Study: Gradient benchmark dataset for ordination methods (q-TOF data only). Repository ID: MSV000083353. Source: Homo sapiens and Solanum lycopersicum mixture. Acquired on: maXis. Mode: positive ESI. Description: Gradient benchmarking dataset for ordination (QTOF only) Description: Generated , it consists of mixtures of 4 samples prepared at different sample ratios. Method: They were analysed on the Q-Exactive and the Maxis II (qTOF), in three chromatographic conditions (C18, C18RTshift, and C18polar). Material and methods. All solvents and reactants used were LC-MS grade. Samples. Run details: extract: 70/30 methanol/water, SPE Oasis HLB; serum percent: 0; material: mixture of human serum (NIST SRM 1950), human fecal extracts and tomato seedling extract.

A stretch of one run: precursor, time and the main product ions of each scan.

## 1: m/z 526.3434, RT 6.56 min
mz	relative abundance
98.9837	6.9
106.0444	3.6
147.0910	8.5
155.0097	8.2
166.0504	3.2
173.0190	10.0
184.0724	4.9
186.0154	3.6
267.2645	4.9
341.3026	100.0
342.3086	23.3
343.3130	3.1
354.3002	10.2
421.2744	2.9

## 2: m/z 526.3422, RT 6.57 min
mz	relative abundance
88.0384	2.4
98.9832	12.2
106.0490	3.0
155.0087	11.7
173.0207	14.3
184.0698	3.0
267.2697	3.6
308.2944	2.7
341.3033	100.0
342.3071	22.3
343.3106	3.0
354.3030	13.8
355.3024	5.1
421.2700	2.4

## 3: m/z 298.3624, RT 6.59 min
mz	relative abundance
93.0677	14.3
95.0842	8.2
107.0803	12.3
109.1015	23.7
110.0583	9.5
111.1157	8.2
153.1195	8.8
156.1737	19.7
158.1911	99.0
173.1316	7.9
184.2088	14.8
186.2212	100.0
187.2259	11.9
220.8863	8.6

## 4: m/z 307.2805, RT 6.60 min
mz	relative abundance
93.0708	7.4
95.0826	12.2
107.0854	9.7
109.1006	10.0
119.0811	3.9
121.1009	12.7
122.1015	5.2
123.1156	10.2
135.1149	6.5
149.0959	100.0
150.0994	16.5
151.1057	4.5
173.1294	5.8
201.1615	3.7

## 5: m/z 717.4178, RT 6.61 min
mz	relative abundance
157.1015	10.8
234.1908	11.3
343.1534	11.2
361.1617	54.2
362.1735	16.2
375.2521	32.1
379.1786	37.7
467.1857	44.6
491.2579	100.0
492.2698	43.8
615.2840	22.0
658.3062	10.8
685.2863	26.5
715.4538	16.1

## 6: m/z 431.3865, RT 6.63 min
mz	relative abundance
136.1100	27.1
148.1119	35.1
151.0754	26.4
161.1319	46.2
192.1025	30.4
255.2110	39.3
273.2199	90.5
302.2841	22.2
368.3305	29.4
370.3459	100.0
371.3479	20.3
387.3679	28.9
414.3366	63.4
415.3354	19.0

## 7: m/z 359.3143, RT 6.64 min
mz	relative abundance
93.0692	20.4
95.0843	46.7
107.0848	64.6
109.1000	43.1
121.1000	65.0
133.1004	31.3
135.1157	100.0
147.1153	30.6
149.1321	71.9
161.1326	21.0
163.1475	30.1
177.1630	19.8
189.1634	21.9
195.1371	28.9

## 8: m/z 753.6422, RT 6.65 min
mz	relative abundance
135.1158	7.5
149.1314	11.5
163.1476	8.8
177.1632	7.0
195.1375	12.5
209.1530	8.0
245.2259	5.0
249.1848	9.7
263.2007	9.0
323.2729	12.3
341.2832	17.6
342.2861	4.8
359.2935	100.0
360.2965	27.6

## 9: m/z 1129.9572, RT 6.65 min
mz	relative abundance
149.1317	2.9
177.1627	2.5
195.1376	3.7
209.1532	2.9
223.1686	2.8
245.2254	2.6
249.1840	3.1
263.1992	2.8
323.2718	5.2
341.2827	14.4
342.2861	3.5
359.2929	100.0
360.2964	24.2
361.2997	3.0

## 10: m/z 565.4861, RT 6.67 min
mz	relative abundance
95.0845	15.0
135.1160	24.7
149.1325	30.2
163.1463	20.6
165.0905	26.0
177.1638	25.3
181.1230	14.9
195.1396	19.5
205.1563	15.0
249.1842	20.7
263.2007	15.8
323.2733	23.3
359.2919	100.0
360.2946	26.9

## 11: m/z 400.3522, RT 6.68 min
mz	relative abundance
95.0853	35.4
107.0853	57.9
109.1006	37.6
121.0996	38.0
135.1159	100.0
147.1161	34.4
149.1313	89.0
161.1323	38.1
163.1483	46.7
195.1366	54.2
213.1623	36.0
323.2729	59.3
341.2799	34.1
359.2951	51.9

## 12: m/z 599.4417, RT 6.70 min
mz	relative abundance
119.0842	11.3
137.0947	16.1
151.0776	10.9
157.1009	20.5
165.0898	71.7
183.1151	21.8
203.1414	41.0
221.1522	100.0
222.1591	12.6
247.1707	32.7
269.1875	10.4
287.2037	20.2
327.2383	11.3
419.2949	12.2

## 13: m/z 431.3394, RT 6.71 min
mz	relative abundance
147.1158	30.1
151.0740	31.2
171.1171	29.3
173.1324	42.7
185.1320	44.7
187.1475	51.8
281.2243	51.1
299.2355	100.0
317.2450	27.1
384.3247	56.8
395.2925	78.0
401.3521	35.7
413.3025	64.8
429.3147	41.2

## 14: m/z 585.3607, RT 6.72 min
mz	relative abundance
95.0853	15.6
97.1004	5.1
109.1018	10.2
123.1144	4.9
137.1300	6.5
190.9990	6.0
249.2574	12.2
267.2676	54.7
268.2665	7.2
285.2777	18.5
286.2790	5.7
341.3050	100.0
342.3068	19.7
558.0021	9.1

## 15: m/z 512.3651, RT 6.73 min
mz	relative abundance
121.0997	16.1
135.1154	28.2
136.0381	17.9
149.1313	29.5
154.0493	22.2
163.1470	18.9
177.1265	39.9
189.1624	15.6
191.1422	16.8
236.0904	40.3
323.2723	43.5
341.2823	53.4
494.3234	100.0
495.3261	32.9

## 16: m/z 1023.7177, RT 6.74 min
mz	relative abundance
323.2704	7.2
341.2825	20.5
342.2863	4.8
494.3237	100.0
495.3271	29.6
496.3294	6.2
512.3345	65.1
513.3386	19.5
514.3403	2.3

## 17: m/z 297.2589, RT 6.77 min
mz	relative abundance
81.0706	11.7
91.0533	22.1
93.0701	23.2
95.0855	35.4
105.0681	28.2
109.1021	12.3
119.0865	18.2
121.0985	21.3
131.0858	12.5
145.1026	13.8
147.1155	100.0
153.1266	17.3
165.1226	17.8
243.2099	13.9

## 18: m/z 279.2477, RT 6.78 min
mz	relative abundance
79.0519	16.0
91.0534	36.0
93.0687	46.1
95.0843	100.0
105.0693	51.1
107.0841	32.5
109.0997	36.4
119.0835	38.5
131.0842	32.8
135.1164	23.6
145.0987	29.6
147.1158	76.5
165.1239	24.9
173.1311	21.6

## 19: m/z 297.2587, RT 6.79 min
mz	relative abundance
81.0678	13.9
91.0535	24.9
93.0696	15.4
95.0854	25.0
105.0690	37.8
107.0845	16.0
109.0993	21.4
119.0855	37.3
131.0857	20.3
135.1151	17.6
145.1009	14.6
147.1163	100.0
163.1107	16.9
165.1270	13.5

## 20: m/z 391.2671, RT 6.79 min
mz	relative abundance
146.0156	68.7
170.9935	60.8
174.9892	64.1
176.9812	44.1
189.0076	100.0
193.0178	41.9
199.0305	43.8
223.0663	42.6
225.0451	69.1
267.0707	49.0
332.2246	55.5
349.1512	58.5
351.1559	42.3
353.1961	44.9

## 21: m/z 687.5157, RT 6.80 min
mz	relative abundance
319.2240	44.3
320.2292	7.1
331.2193	3.9
353.1613	3.6
355.1541	2.1
391.2436	100.0
392.2475	20.3
393.2465	3.0

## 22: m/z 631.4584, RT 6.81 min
mz	relative abundance
251.1001	3.3
253.1123	3.5
269.1049	6.6
271.1202	9.1
287.1180	5.9
319.2205	14.7
320.2266	4.5
335.1908	19.1
353.1372	3.5
353.1985	100.0
354.1998	21.3
371.2096	16.7
372.2086	4.8
376.2103	3.3

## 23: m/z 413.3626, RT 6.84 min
mz	relative abundance
121.1015	3.9
123.0774	4.7
137.1261	3.9
151.0743	100.0
159.1130	6.2
161.1269	6.2
165.0873	10.9
177.0907	8.1
177.1258	3.8
181.0401	4.3
191.1043	36.3
205.1182	6.7
235.0941	3.5
357.2824	4.5

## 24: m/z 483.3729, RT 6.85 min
mz	relative abundance
119.0852	10.0
155.0088	11.5
159.1144	15.0
173.1303	31.8
187.1483	60.8
188.1502	9.6
191.1769	16.7
203.1803	13.2
233.1507	32.9
247.1689	22.3
250.0717	17.6
310.3088	21.2
341.3038	100.0
342.3026	28.5

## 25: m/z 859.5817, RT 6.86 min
mz	relative abundance
211.0694	83.3
357.2361	90.6
414.3076	90.6
448.0970	81.2
463.2961	92.7
492.2595	100.0
493.2921	87.5
601.1560	90.6

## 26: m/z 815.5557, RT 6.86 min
mz	relative abundance
137.0606	21.5
149.1377	27.2
157.9757	28.8
243.1013	21.7
276.1208	23.4
287.1448	30.7
319.2187	100.0
365.2179	30.2
391.2459	63.9
407.2014	41.6
447.2497	91.9
448.2625	24.2
552.5435	55.4
553.5283	29.1

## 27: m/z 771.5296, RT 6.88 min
mz	relative abundance
111.0816	23.5
113.0966	21.9
137.0605	28.8
191.1418	28.8
355.1982	29.1
391.2454	100.0
392.2414	34.9
401.1727	21.9
403.2798	44.2
406.2468	22.7
596.4261	24.1
623.3061	23.5
677.4106	25.7
769.4475	26.2

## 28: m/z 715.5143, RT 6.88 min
mz	relative abundance
125.0217	3.4
184.0725	2.0
331.2192	4.7
345.2440	2.3
347.2165	38.1
348.2197	6.0
349.2694	3.4
391.2439	100.0
392.2460	24.1
393.2519	3.6

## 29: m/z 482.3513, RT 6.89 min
mz	relative abundance
109.1000	5.3
111.1181	3.3
123.1128	2.8
144.0847	2.8
155.0081	13.9
198.0579	4.0
232.0613	4.9
250.0715	13.3
267.2669	3.6
310.3122	24.2
311.3193	4.2
341.3036	100.0
342.3071	27.2
343.3022	3.3

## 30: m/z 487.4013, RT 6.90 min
mz	relative abundance
109.0995	2.5
146.0253	2.6
149.0973	2.8
160.0369	2.7
164.0317	11.5
204.0668	2.5
232.0599	17.3
233.0613	3.3
250.0706	100.0
251.0752	18.6
252.0731	5.8
388.2434	2.7
449.2622	6.5
485.2828	3.4
